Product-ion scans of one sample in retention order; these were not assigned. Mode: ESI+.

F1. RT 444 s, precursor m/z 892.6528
892.6577 (999), 133.0865 (466), 373.2322 (328), 488.2326 (323), 241.2527 (309), 135.0963 (304), 173.0952 (304), 560.1519 (295), 97.1025 (285), 299.1992 (281), 302.2120 (276), 756.4588 (266), 89.0607 (262), 465.2815 (252), 667.4393 (247), 867.1830 (247), 221.1535 (243), 429.2589 (233), 875.6589 (228), 827.4553 (219), 854.0790 (219), 264.8722 (209)

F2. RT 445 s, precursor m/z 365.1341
365.1366 (999), 341.3113 (469), 176.9136 (409), 177.1622 (362), 296.1261 (329), 347.3207 (309), 318.8253 (302), 151.0914 (295), 133.1005 (282), 173.0926 (275), 363.2477 (275), 299.1944 (248), 302.0358 (241), 159.9734 (221), 320.2182 (194), 165.1590 (181), 348.3657 (161)

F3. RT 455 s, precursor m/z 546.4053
546.4050 (999), 89.0588 (152), 333.2942 (148), 466.4042 (145), 450.1332 (143), 195.1198 (127), 255.1378 (122), 256.1613 (122), 387.2393 (122), 231.1015 (120), 291.1800 (118), 284.2695 (115), 140.0674 (113), 313.1011 (113), 411.2194 (111), 311.1414 (108), 448.2415 (108), 169.0832 (106), 368.9647 (106), 450.3694 (106), 222.1540 (104), 471.3604 (104)

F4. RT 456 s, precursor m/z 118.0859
118.0853 (999), 99.9617 (235)

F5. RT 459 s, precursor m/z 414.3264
414.3242 (999), 332.2532 (463), 287.1134 (390), 408.8603 (364), 156.1024 (344), 313.2803 (331), 140.8283 (324), 169.0573 (304), 113.0949 (298), 412.2922 (298), 412.4254 (271), 398.3214 (265), 396.3599 (245), 321.2364 (232), 278.9965 (212), 412.3689 (205), 395.3474 (199), 395.1063 (185), 412.3205 (139), 311.2955 (126), 207.0681 (113)

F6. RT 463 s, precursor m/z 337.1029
337.1026 (999), 216.9200 (223), 163.1444 (218), 307.7284 (209), 161.0463 (194), 335.1330 (194), 200.9552 (160), 218.9361 (107)

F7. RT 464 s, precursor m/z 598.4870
598.4952 (999), 515.3950 (967), 285.7142 (647), 261.9494 (567), 316.3104 (543), 335.9999 (480), 89.0565 (471), 295.2548 (464), 131.0673 (456), 487.2892 (440), 529.1716 (440), 596.4609 (431), 140.0440 (416), 223.1716 (416), 157.0852 (408), 286.1747 (400), 127.1507 (392), 249.1625 (392), 133.0823 (384), 284.1538 (384), 427.3422 (384), 221.1301 (376)

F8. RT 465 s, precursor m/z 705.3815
705.3843 (999), 296.9960 (405), 585.4293 (379), 256.8459 (363), 551.4076 (321), 586.4195 (310), 671.4725 (310), 491.3260 (305), 351.9781 (300), 177.0460 (289), 628.9292 (284), 424.9702 (279), 538.4146 (268), 703.4322 (268), 187.1339 (258), 225.1091 (258), 345.2305 (258), 703.5632 (258), 103.0702 (252), 191.1362 (252), 534.7491 (252), 325.1536 (242)

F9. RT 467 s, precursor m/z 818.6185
818.6180 (999), 133.0842 (596), 140.0697 (442), 177.1134 (390), 815.8594 (337), 159.1221 (311), 341.0653 (298), 89.0063 (289), 599.0362 (276), 476.9397 (272), 224.1643 (267), 388.8603 (259), 114.1353 (254), 496.2685 (250), 456.7025 (245), 533.2877 (245), 749.3786 (237), 774.5704 (228), 299.1029 (223), 760.4663 (223), 175.0953 (219), 353.2133 (215)

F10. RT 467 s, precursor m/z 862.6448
284.9181 (999), 431.2216 (905), 143.1045 (810), 133.0821 (797), 565.1266 (770), 85.1004 (756), 179.1096 (756), 408.3862 (756), 476.2714 (756), 540.2191 (702), 221.1388 (689), 807.5508 (675), 548.2932 (648), 231.1709 (635), 380.8114 (635), 348.1839 (608), 223.1684 (594), 670.9310 (594), 779.5411 (594), 477.3349 (581), 651.6794 (581), 716.6680 (581)

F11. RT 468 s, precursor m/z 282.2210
282.2218 (999), 210.1229 (134), 240.8700 (112), 135.0986 (110), 211.1326 (98), 123.9587 (94), 134.0975 (90), 193.1559 (87), 80.9474 (75)

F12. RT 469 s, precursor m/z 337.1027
337.1064 (999), 149.0216 (439), 95.0837 (415), 318.0945 (409), 82.9466 (355), 217.1455 (319), 189.0503 (301), 321.8566 (295), 335.1548 (295), 251.1179 (289), 318.7010 (283), 321.3168 (271), 180.9180 (265), 335.2130 (259), 269.8616 (217), 177.1675 (169), 320.8339 (120)

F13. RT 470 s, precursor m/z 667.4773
283.2665 (999), 177.1120 (311), 133.0850 (279), 179.0964 (259), 91.0661 (247), 385.8009 (247), 305.1393 (239), 355.2375 (239), 277.2494 (226), 366.2242 (226), 252.8794 (222), 283.2997 (222), 317.2123 (222), 440.7727 (222), 653.4925 (222), 341.3040 (218), 459.2794 (218), 131.0717 (214), 605.3732 (210), 184.8861 (206), 311.2570 (206), 515.2952 (206)

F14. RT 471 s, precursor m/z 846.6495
846.6439 (999), 807.9924 (942), 115.1097 (556), 117.0946 (422), 175.1328 (345), 231.1890 (340), 436.3264 (340), 428.1598 (330), 799.4363 (330), 290.2375 (314), 395.2682 (309), 844.5350 (304), 333.2068 (299), 244.1047 (288), 447.1643 (288), 641.0054 (288), 841.0110 (288), 173.1499 (273), 177.0828 (273), 261.1485 (268), 415.3128 (268), 323.1453 (263)

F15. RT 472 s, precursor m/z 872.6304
309.2787 (999), 872.6261 (603), 301.2093 (301), 269.2545 (276), 337.7435 (276), 340.8119 (267), 356.2609 (263), 227.1924 (258), 690.3320 (250), 499.2620 (245), 300.2901 (241), 207.1882 (233), 398.3252 (233), 775.6004 (233), 310.2847 (228), 791.5197 (228), 352.3209 (224), 377.2970 (224), 855.5724 (224), 259.2054 (220), 367.2748 (220), 429.1476 (220)

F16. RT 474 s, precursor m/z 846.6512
846.6466 (999), 115.1091 (343), 173.1511 (306), 101.0938 (201), 117.0902 (164), 593.0165 (149), 843.5036 (142), 808.0010 (136), 307.2576 (132), 475.3001 (127), 737.4813 (123), 221.1358 (121), 466.3455 (121), 299.1338 (116), 829.6104 (116), 844.0637 (116), 289.2376 (110), 324.8056 (110), 326.7827 (106), 233.1761 (104), 306.1992 (102), 451.9610 (102)

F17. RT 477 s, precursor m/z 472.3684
472.3687 (999), 375.3497 (114), 469.3801 (85), 273.1832 (84), 151.0963 (82), 465.3073 (81), 425.3552 (80), 163.1546 (78), 469.4397 (78), 223.1150 (75), 285.8133 (75), 470.1439 (75), 119.0809 (74), 192.9819 (74), 457.3741 (73), 243.8533 (67), 413.3707 (67), 315.1586 (66), 425.8350 (66), 341.2453 (64), 470.3465 (64), 365.2396 (57)

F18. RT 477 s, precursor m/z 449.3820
449.3767 (999), 133.0845 (680), 141.1729 (580), 408.3903 (537), 195.1197 (468), 239.1467 (437), 127.0766 (381), 113.1361 (375), 357.2185 (350), 221.0058 (337), 343.3269 (325), 147.1203 (319), 219.1538 (312), 240.1529 (312), 167.0704 (293), 283.2562 (287), 162.9109 (281), 300.2868 (269), 379.3194 (262), 268.3095 (256), 401.1792 (256), 120.9866 (250)

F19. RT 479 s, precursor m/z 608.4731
309.2773 (999), 608.4713 (325), 310.2818 (161), 591.4466 (116), 327.2269 (110), 133.0871 (92), 309.0899 (85), 592.4507 (84), 195.1031 (74), 184.8895 (69), 300.1422 (62), 343.2166 (60), 365.1106 (60), 311.2857 (58), 508.2753 (58), 115.1144 (57), 289.2565 (56), 454.2209 (54), 205.1219 (54), 155.1254 (52), 303.2394 (52), 310.2068 (52)

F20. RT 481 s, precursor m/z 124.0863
124.0879 (999), 123.1235 (292), 124.0318 (213)

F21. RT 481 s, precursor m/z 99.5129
99.0515 (999)

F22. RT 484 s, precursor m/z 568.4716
568.4793 (999), 320.7343 (959), 133.0959 (947), 387.2431 (775), 283.1860 (749), 246.2339 (736), 372.7239 (736), 551.4535 (736), 455.3484 (710), 559.8698 (696), 377.1196 (670), 376.7530 (657), 269.1307 (644), 283.1492 (631), 484.7557 (631), 337.2835 (618), 370.3558 (618), 459.0464 (618), 89.0588 (604), 301.2141 (591), 369.3542 (591), 434.8289 (591)

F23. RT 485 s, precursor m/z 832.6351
832.6267 (999), 608.4736 (365), 829.6017 (365), 177.1227 (354), 196.8620 (354), 87.0462 (348), 389.9394 (342), 133.0863 (320), 93.9802 (308), 155.1428 (308), 272.1920 (303), 449.7665 (291), 407.1501 (285), 748.3293 (285), 394.7985 (274), 651.6952 (274), 815.6160 (274), 90.0371 (268), 273.1045 (268), 540.8851 (268), 99.0832 (263), 362.2712 (251)

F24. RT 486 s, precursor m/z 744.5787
744.5846 (999), 608.4881 (262), 146.9107 (241), 452.1729 (241), 488.3167 (237), 351.2476 (226), 283.2732 (204), 174.1300 (200), 578.3602 (197), 325.2002 (193), 496.3665 (193), 197.0015 (190), 208.1338 (190), 451.2138 (190), 225.9151 (186), 413.2095 (182), 659.8149 (182), 719.5454 (182), 155.1924 (179), 742.5167 (175), 310.2760 (171), 372.2370 (171)

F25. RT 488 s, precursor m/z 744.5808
744.5800 (999), 117.0945 (308), 503.3573 (308), 87.0814 (279), 133.0868 (275), 633.9791 (275), 113.0633 (260), 545.3044 (246), 183.1065 (241), 378.3367 (237), 84.0529 (232), 728.5421 (232), 89.0570 (227), 177.1041 (227), 343.9646 (227), 153.1682 (223), 207.0596 (223), 694.2659 (223), 728.5045 (223), 465.3632 (218), 509.3874 (218), 178.1188 (208)

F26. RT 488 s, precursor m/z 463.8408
99.1188 (999), 185.1371 (973), 115.1089 (955), 173.1543 (769), 243.1679 (672), 449.4123 (575), 117.0903 (566), 183.2141 (557), 214.1534 (530), 175.1281 (513), 349.2495 (513), 432.0107 (486), 99.0792 (477), 398.7621 (477), 430.0997 (469), 265.1927 (416), 433.2594 (416), 320.8589 (407), 337.9082 (398), 429.3539 (398), 116.1169 (389), 229.1805 (389)

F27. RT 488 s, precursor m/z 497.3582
497.3542 (999), 439.3128 (756), 495.3642 (722), 274.8483 (571), 164.9139 (529), 186.0991 (529), 218.9185 (529), 193.1615 (520), 478.4259 (512), 425.2897 (495), 158.9678 (487), 382.2734 (487), 159.1122 (479), 483.3694 (479), 133.0868 (437), 395.2922 (428), 314.8164 (403), 346.7908 (403), 452.3671 (386), 495.5560 (386), 315.7942 (378), 87.0424 (369)

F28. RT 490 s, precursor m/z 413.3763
413.3817 (999), 178.1320 (467), 162.1379 (391), 259.2183 (391), 165.1693 (353), 344.7797 (342), 226.9588 (331), 377.0694 (320), 395.8615 (310), 131.0331 (299), 120.1114 (271), 263.2344 (271), 302.1395 (271), 91.0528 (266), 339.2981 (266), 396.3718 (244), 395.3589 (239), 231.1740 (233), 273.2620 (228), 394.3945 (228), 254.2114 (223), 252.1143 (217)

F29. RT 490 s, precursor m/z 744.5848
744.5785 (999), 463.9403 (923), 283.2629 (847), 687.3271 (784), 177.1067 (759), 125.0767 (746), 172.1419 (734), 178.1134 (734), 587.1223 (734), 574.3555 (696), 587.3246 (696), 742.0340 (683), 78.9178 (670), 257.2568 (670), 258.8120 (658), 377.7761 (658), 184.8861 (645), 390.7639 (632), 241.2280 (607), 226.9559 (569), 468.7225 (569), 741.5173 (569)

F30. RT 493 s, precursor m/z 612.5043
612.5127 (999), 89.0608 (950), 595.4763 (639), 221.1518 (622), 573.2559 (540), 395.3990 (516), 158.9718 (491), 177.1597 (491), 314.2136 (491), 328.2003 (491), 99.1149 (483), 355.0803 (475), 177.1141 (467), 210.8874 (459), 237.1637 (459), 101.0599 (450), 132.0911 (450), 173.0953 (450), 362.2635 (450), 597.5924 (450), 375.3461 (434), 506.3680 (434)

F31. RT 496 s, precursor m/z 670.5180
670.5133 (999), 117.0570 (380), 273.1893 (365), 668.0198 (365), 244.1677 (360), 133.0890 (340), 183.2113 (340), 217.1836 (340), 634.0740 (335), 667.0491 (335), 348.7852 (320), 113.1330 (309), 198.8135 (309), 667.9582 (304), 87.0461 (289), 251.1714 (289), 289.2428 (289), 564.0355 (289), 478.3953 (284), 637.4624 (284), 312.8548 (274), 123.1169 (264)

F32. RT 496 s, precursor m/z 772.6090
183.2087 (999), 404.7747 (548), 123.9432 (539), 197.1520 (530), 496.3394 (530), 271.2644 (521), 552.4111 (521), 147.1106 (513), 769.0809 (513), 101.0978 (495), 227.2315 (495), 437.9018 (477), 330.0971 (451), 339.2395 (451), 246.9019 (433), 614.4309 (433), 743.5455 (424), 530.8162 (416), 103.0762 (407), 184.0734 (398), 193.1200 (398), 539.1016 (398)

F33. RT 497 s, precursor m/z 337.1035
337.1035 (999), 200.0290 (285), 143.8736 (276), 151.1036 (271), 297.2801 (271), 319.2975 (266), 239.8837 (262), 314.8586 (219), 335.1729 (219), 226.1569 (209)

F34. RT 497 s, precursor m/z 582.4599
582.4550 (999), 271.2611 (353), 569.0320 (341), 322.8203 (296), 565.4750 (292), 101.0978 (280), 288.2564 (260), 155.1897 (252), 117.0935 (248), 576.9310 (248), 179.0910 (240), 211.2380 (235), 175.1281 (231), 412.3124 (231), 507.7061 (227), 537.4387 (227), 296.2904 (223), 579.6628 (223), 226.9558 (215), 107.0740 (211), 129.0901 (211), 393.3223 (211)

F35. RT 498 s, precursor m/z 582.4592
582.4659 (999), 537.4520 (497), 320.8625 (457), 565.4791 (435), 579.7902 (418), 254.1386 (361), 285.8484 (361), 99.1188 (350), 133.0893 (339), 117.0914 (333), 315.2893 (333), 271.2660 (322), 438.7594 (310), 347.2982 (305), 162.9059 (293), 239.1578 (265), 519.4055 (265), 177.1253 (260), 420.3397 (260), 335.2459 (248), 316.2820 (243), 355.1872 (243)

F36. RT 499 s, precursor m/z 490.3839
115.1141 (999), 117.0905 (671), 175.1326 (630), 173.1511 (481), 423.2954 (463), 263.8217 (333), 135.1010 (329), 269.7147 (324), 429.8192 (310), 231.1940 (292), 185.1295 (288), 285.9928 (283), 301.2210 (283), 101.0955 (274), 105.0717 (274), 127.0788 (274), 377.3435 (274), 214.1518 (270), 241.1971 (270), 271.2611 (270), 103.0782 (266), 307.2512 (266)

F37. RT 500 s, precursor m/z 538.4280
538.4323 (999), 133.0836 (485), 127.1483 (392), 177.1137 (309), 183.2140 (309), 89.0600 (304), 139.0810 (304), 232.1361 (299), 163.0733 (289), 503.3839 (289), 224.2060 (284), 257.2536 (269), 91.0737 (260), 301.2831 (260), 520.3934 (255), 536.8837 (255), 233.9083 (250), 182.8913 (245), 521.4395 (240), 401.2667 (225), 349.2531 (215), 407.1939 (215)

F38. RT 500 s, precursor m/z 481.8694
231.1952 (999), 115.1128 (975), 203.1705 (701), 135.1033 (693), 175.1333 (685), 214.1562 (564), 81.0307 (532), 287.2010 (508), 174.1482 (483), 117.0911 (475), 199.0238 (475), 233.1752 (435), 173.1554 (427), 306.8153 (427), 101.0938 (419), 287.2684 (419), 133.0798 (411), 290.2376 (387), 123.1146 (379), 463.3960 (379), 209.1271 (362), 298.7351 (362)

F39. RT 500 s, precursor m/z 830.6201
830.6179 (999), 311.2920 (760), 161.1194 (289), 549.3690 (281), 159.1046 (270), 494.3971 (270), 413.3747 (266), 433.1599 (259), 357.3087 (228), 826.9865 (228), 184.2164 (224), 430.8997 (220), 226.9498 (216), 133.0867 (212), 247.0331 (212), 827.1122 (208), 347.1683 (201), 502.2026 (201), 759.3320 (197), 505.3572 (193), 175.1333 (189), 316.1545 (189)

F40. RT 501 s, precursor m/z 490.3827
115.1111 (999), 117.0912 (959), 173.1535 (603), 214.1534 (444), 185.1331 (351), 81.0322 (343), 231.1948 (323), 175.1313 (267), 113.1287 (257), 243.1783 (252), 347.2924 (245), 289.2324 (242), 90.9806 (199), 118.0970 (197), 210.1256 (184), 101.0677 (182), 291.2108 (179), 270.2191 (166), 226.9467 (164), 290.7287 (161), 311.2251 (161), 97.0985 (159)

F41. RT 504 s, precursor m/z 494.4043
424.3074 (999), 97.0653 (678), 336.2073 (678), 158.9633 (669), 185.1321 (606), 190.9931 (580), 147.1010 (562), 217.1982 (562), 448.2833 (535), 293.9442 (526), 231.1739 (508), 283.1758 (500), 326.8473 (500), 161.0614 (490), 476.4232 (490), 266.2165 (482), 450.3872 (482), 478.4315 (482), 195.1391 (455), 453.8309 (455), 479.4044 (455), 115.1122 (437)

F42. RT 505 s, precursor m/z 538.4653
271.2611 (999), 177.1119 (724), 275.2570 (614), 405.2987 (559), 89.0569 (488), 249.1842 (472), 216.1301 (464), 388.0845 (456), 477.4130 (456), 521.4398 (448), 319.2903 (433), 172.9696 (425), 273.8932 (417), 118.1002 (401), 475.3217 (401), 529.4979 (401), 121.1025 (393), 370.2869 (393), 536.4231 (385), 311.1692 (370), 536.3172 (370), 103.0741 (362)

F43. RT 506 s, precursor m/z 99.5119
80.9367 (999)

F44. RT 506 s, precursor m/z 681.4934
681.4871 (999), 133.0859 (492), 667.5359 (302), 369.9888 (299), 672.9733 (289), 348.7630 (285), 631.0944 (267), 118.0938 (257), 276.1550 (257), 675.4532 (253), 144.0788 (250), 201.1271 (250), 98.9250 (239), 524.8199 (236), 378.7583 (232), 679.5217 (229), 134.0886 (225), 307.2021 (225), 380.7844 (222), 673.4799 (222), 539.3187 (215), 673.9798 (215)

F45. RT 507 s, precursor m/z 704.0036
267.8474 (999), 613.4067 (787), 698.9986 (752), 532.8520 (717), 177.1147 (705), 466.3629 (693), 227.2060 (681), 275.2143 (681), 330.2454 (670), 179.1177 (658), 449.2058 (658), 686.5146 (658), 117.0914 (634), 543.0739 (634), 652.7002 (623), 182.8914 (611), 431.2219 (611), 702.0187 (611), 175.9552 (599), 249.1091 (599), 695.5027 (599), 242.1089 (587)

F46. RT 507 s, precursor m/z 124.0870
124.0892 (999), 123.0948 (577), 124.0379 (366), 124.0500 (366)

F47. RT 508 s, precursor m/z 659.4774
659.4782 (999), 239.1608 (479), 321.7711 (331), 652.4692 (322), 263.1732 (318), 415.7669 (318), 650.9716 (318), 385.4457 (309), 488.3646 (309), 124.0805 (296), 230.1535 (296), 146.0954 (291), 460.2781 (278), 629.9761 (278), 95.0857 (273), 356.7791 (273), 89.0601 (264), 405.3549 (264), 439.3882 (264), 287.1371 (255), 499.3512 (255), 525.3370 (255)

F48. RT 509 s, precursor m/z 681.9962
681.9960 (999), 133.0861 (908), 327.0883 (818), 211.1414 (708), 679.5433 (681), 495.2905 (672), 563.4268 (654), 205.1446 (627), 193.1421 (618), 505.6880 (618), 680.4672 (618), 233.1701 (599), 413.3788 (599), 176.0975 (590), 206.8937 (590), 389.2996 (590), 546.8466 (554), 667.5278 (554), 608.3948 (536), 213.1102 (527), 249.1812 (527), 309.1388 (527)

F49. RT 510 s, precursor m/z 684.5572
681.9973 (999), 684.5537 (928), 329.3174 (645), 535.3463 (590), 281.2535 (551), 682.4991 (543), 571.9902 (503), 546.2748 (496), 131.1059 (456), 147.1010 (448), 307.0974 (448), 613.2931 (448), 435.3098 (433), 133.0844 (425), 425.3387 (409), 215.0544 (385), 355.3311 (378), 140.0697 (370), 346.9794 (362), 395.2249 (362), 665.4738 (362), 681.5594 (362)

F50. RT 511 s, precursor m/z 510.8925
173.1567 (999), 115.1141 (804), 509.3423 (675), 233.1792 (590), 494.4502 (564), 301.2279 (539), 83.0481 (519), 339.2285 (487), 243.1616 (409), 116.1211 (402), 369.2625 (389), 272.2607 (383), 232.1816 (376), 185.1322 (370), 101.0598 (363), 205.1019 (337), 241.1447 (337), 101.0965 (331), 272.1951 (331), 143.1073 (324), 161.1169 (324), 427.2679 (324)

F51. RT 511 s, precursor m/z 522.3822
115.1113 (999), 311.2943 (500), 173.1530 (441), 233.1723 (343), 214.1482 (259), 381.3294 (252), 174.1556 (243), 269.7180 (212), 513.3624 (205), 289.2412 (198), 291.2194 (194), 187.1419 (177), 204.1578 (177), 228.2424 (173), 445.3063 (173), 181.1186 (170), 111.1332 (168), 175.1326 (168), 97.1025 (163), 511.3857 (159), 513.8724 (154), 324.7448 (152)

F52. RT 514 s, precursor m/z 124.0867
124.0888 (999), 116.9905 (23)

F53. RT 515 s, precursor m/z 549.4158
102.0677 (999), 89.0595 (838), 540.8990 (763), 541.3962 (601), 133.0875 (542), 242.1942 (510), 511.4040 (483), 264.1892 (408), 370.7923 (387), 221.1434 (376), 219.1627 (370), 298.1653 (370), 125.1313 (349), 337.3202 (349), 177.1121 (344), 361.1823 (344), 531.3572 (344), 85.1005 (338), 465.3804 (338), 117.0936 (333), 124.0783 (333), 229.9155 (333)

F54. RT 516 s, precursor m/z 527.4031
392.7519 (999), 518.8851 (868), 133.0865 (858), 521.3638 (681), 527.3990 (681), 89.0601 (616), 395.7307 (596), 384.2381 (545), 519.3868 (494), 524.8644 (479), 131.1013 (469), 237.1573 (444), 125.1389 (424), 521.3691 (419), 254.1511 (389), 511.3854 (383), 320.1896 (373), 524.3550 (358), 189.1650 (353), 252.1647 (348), 95.0275 (343), 195.1252 (328)

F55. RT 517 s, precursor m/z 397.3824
397.3783 (999), 236.9882 (641), 135.1152 (591), 86.1046 (549), 108.9602 (541), 195.0641 (533), 243.2003 (508), 189.1732 (500), 161.1263 (491), 107.0863 (483), 143.0069 (483), 363.1074 (475), 159.9783 (458), 175.1464 (433), 187.1445 (425), 221.2333 (400), 162.9007 (383), 172.1157 (375), 395.3473 (375), 216.9199 (358), 369.2088 (358), 171.1105 (341)

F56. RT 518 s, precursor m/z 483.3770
481.3642 (999), 474.8673 (991), 211.1315 (882), 133.0851 (741), 475.3696 (633), 340.2039 (608), 298.1615 (591), 358.2637 (591), 174.9912 (583), 111.1206 (566), 380.2955 (566), 475.8524 (558), 101.0580 (541), 377.3781 (541), 477.3409 (541), 195.0752 (533), 217.1015 (508), 346.1171 (508), 463.2468 (508), 477.8561 (508), 219.1243 (500), 177.1104 (491)

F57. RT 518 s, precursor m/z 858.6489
227.1992 (999), 858.6482 (789), 367.2824 (204), 372.8926 (185), 271.2250 (182), 353.1759 (182), 463.2126 (182), 228.2454 (176), 101.0758 (174), 173.1527 (174), 581.3608 (165), 824.6155 (151), 226.8180 (148), 228.2098 (145), 229.2074 (145), 774.4375 (145), 402.7533 (143), 245.1992 (140), 286.9618 (140), 203.8936 (137), 289.2393 (137), 469.3251 (137)

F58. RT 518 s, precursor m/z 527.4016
169.1920 (999), 392.7489 (681), 134.1161 (620), 210.1114 (620), 521.8699 (545), 85.0967 (515), 353.8375 (515), 524.3688 (507), 205.1360 (500), 183.2140 (484), 322.7452 (484), 518.9023 (484), 287.6896 (469), 307.1879 (454), 355.7846 (454), 306.8883 (447), 384.2349 (447), 197.2217 (439), 287.2009 (439), 399.2462 (439), 89.0586 (431), 133.0840 (424)

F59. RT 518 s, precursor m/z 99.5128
99.0515 (999)

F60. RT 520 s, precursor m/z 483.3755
193.1260 (999), 340.2094 (875), 133.1028 (867), 483.3776 (685), 341.6568 (603), 351.1870 (603), 211.1342 (578), 144.0767 (537), 160.1168 (537), 100.0492 (520), 340.7021 (512), 380.2686 (503), 166.0954 (487), 89.0607 (471), 133.0871 (462), 277.1535 (462), 415.2362 (462), 265.1603 (454), 333.7770 (454), 99.0416 (446), 183.2060 (446), 221.1359 (446)

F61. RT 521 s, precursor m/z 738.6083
145.1227 (999), 738.6053 (514), 721.5671 (281), 199.1333 (269), 289.2397 (269), 413.2601 (214), 236.9006 (166), 732.5184 (166), 244.1672 (157), 307.2579 (155), 345.1603 (155), 279.0665 (150), 321.2509 (150), 146.1261 (145), 361.2960 (145), 145.9365 (143), 217.1789 (140), 321.1690 (140), 722.6002 (136), 127.1126 (133), 201.1441 (133), 346.1508 (133)

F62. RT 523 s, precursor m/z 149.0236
149.0248 (999), 121.0304 (230), 80.9475 (187), 130.9672 (159)

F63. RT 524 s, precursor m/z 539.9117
173.1539 (999), 117.0926 (849), 115.1116 (740), 231.1958 (430), 76.0725 (330), 90.9770 (326), 405.3130 (297), 175.1367 (293), 101.0939 (284), 272.1966 (284), 241.1942 (276), 174.1588 (272), 125.0968 (268), 83.0880 (251), 386.8366 (238), 505.4358 (238), 533.9862 (238), 429.2964 (234), 455.6924 (234), 369.2589 (230), 537.3172 (230), 302.8208 (226)

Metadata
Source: Homo sapiens
Instrument: maXis
Sample: material: skin swab, Arm; method: C18 positive ESI, maXis Q-TOF; clinical group: healthy; treatment: personal products resumed; time: week 9
Dataset: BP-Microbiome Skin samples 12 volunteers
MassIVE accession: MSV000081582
